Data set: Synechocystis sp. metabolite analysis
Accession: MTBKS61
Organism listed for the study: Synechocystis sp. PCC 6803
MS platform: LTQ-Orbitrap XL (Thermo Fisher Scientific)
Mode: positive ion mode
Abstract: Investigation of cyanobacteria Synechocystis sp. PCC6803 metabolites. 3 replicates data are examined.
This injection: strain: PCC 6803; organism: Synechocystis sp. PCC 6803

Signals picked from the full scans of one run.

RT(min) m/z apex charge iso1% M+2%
3.53 920.1573 3.7e4 - - -
3.53 984.3117 3.4e4 - - -
3.57 809.9139 2.1e5 - - -
3.57 809.4118 1.2e5 - - -
3.57 811.9531 4.2e4 - - -
3.61 609.2986 2.4e5 - - -
3.61 609.2643 2.2e5 - - -
3.61 609.2571 2.1e5 1 35 -
3.61 609.3212 1.0e5 - - -
3.61 609.2330 6.9e4 - - -
3.61 1363.7668 5.4e4 - - -
3.61 308.0087 4.8e4 - - -
3.61 609.3269 4.6e4 - - -
3.61 563.8380 3.5e4 - - -
3.61 811.8805 3.4e4 - - -
3.83 1448.4501 1.1e5 - - -
3.83 810.8746 9.6e4 2 88 -
3.83 846.9361 7.1e4 - - -
3.83 810.4821 7.0e4 2 88 -
3.83 811.0178 3.8e4 - - -
3.83 892.3720 3.8e4 - - -
3.83 996.9582 3.5e4 - - -
3.83 327.1788 3.3e4 - - -
3.86 549.2695 6.2e4 - - -
3.86 1118.6160 5.3e4 - - -
3.86 1622.3267 4.6e4 - - -
3.86 1238.5632 3.3e4 - - -
3.90 831.4036 6.3e4 - - -
3.90 810.3367 6.1e4 2 85 -
3.90 554.5992 4.2e4 - - -
3.90 1226.5815 3.5e4 - - -
3.94 810.3655 6.3e4 - - -
3.94 1196.9222 3.7e4 - - -
3.98 810.3780 1.6e5 - - -
3.98 310.0045 1.3e5 - - -
3.98 609.2549 8.5e4 - - -
3.98 1911.6062 5.1e4 - - -
3.98 1123.6200 4.7e4 1 53 -
3.98 1123.7376 4.1e4 1 70 -
3.98 1121.1722 3.6e4 - - -
3.98 406.9464 3.6e4 - - -
3.98 1621.4928 3.4e4 - - -
3.98 679.8170 3.4e4 - - -
3.98 549.2780 3.4e4 - - -
4.01 312.0038 4.7e4 - - -
4.01 920.8260 4.1e4 - - -
4.01 1713.9823 3.8e4 - - -
4.13 555.2671 6.0e4 - - -
4.16 810.4393 1.7e5 - - -
4.16 820.9028 5.0e4 - - -
4.16 1123.7188 4.7e4 - - -
4.16 810.4646 4.6e4 1 68 -
4.16 810.5271 4.4e4 2 76 -
4.16 811.8943 4.1e4 - - -
4.16 810.3207 3.7e4 - - -
4.16 1430.1805 3.5e4 - - -
4.28 424.9350 3.7e4 - - -
4.35 810.3056 3.4e4 - - -
4.43 308.0076 6.5e4 - - -
4.46 811.3801 6.6e4 - - -
4.46 1123.7202 5.5e4 1 70 -
4.46 1123.6213 5.3e4 - - -
4.54 810.3267 3.8e4 - - -
4.54 1449.1188 3.8e4 - - -
4.54 861.8758 3.3e4 - - -
4.57 810.9674 4.3e4 2 56 -
4.61 609.2519 6.1e4 - - -
4.65 810.8443 6.6e4 2 55 -
4.65 407.1970 3.8e4 - - -
4.72 810.9938 4.1e4 2 62 -
4.72 815.9065 3.4e4 2 160 -
4.76 810.3873 8.9e4 - - -
4.76 310.0055 8.5e4 - - -
4.76 307.9923 7.4e4 - - -
4.76 1448.7849 6.5e4 - - -
4.76 309.9896 6.2e4 - - -
4.76 810.4881 5.8e4 2 50 -
4.76 308.0091 5.8e4 - - -
4.76 572.5789 4.2e4 - - -
4.76 613.3206 3.9e4 - - -
4.76 420.9404 3.7e4 - - -
4.76 1123.7448 3.7e4 - - -
4.79 460.8848 8.0e4 - - -
4.79 424.6841 4.7e4 - - -
4.83 609.3109 3.7e4 - - -
4.87 1912.6092 4.3e4 - - -
4.87 1912.1053 4.1e4 - - -
4.99 810.8860 1.1e5 - - -
5.02 198.8195 2.5e5 - - -
5.02 846.4330 2.2e5 - - -
5.02 352.1128 2.1e5 - - -
5.12 573.4876 1.9e5 - - -
5.12 685.4127 5.0e4 - - -
5.17 633.3844 2.4e5 1 38 -
5.17 815.4965 2.3e5 - - -
5.17 184.1120 2.0e5 - - -
5.17 841.5111 1.4e5 1 58 -
5.17 831.4922 1.1e5 - - -
5.17 284.0183 1.1e5 - - -
5.17 159.1127 7.4e4 - - -
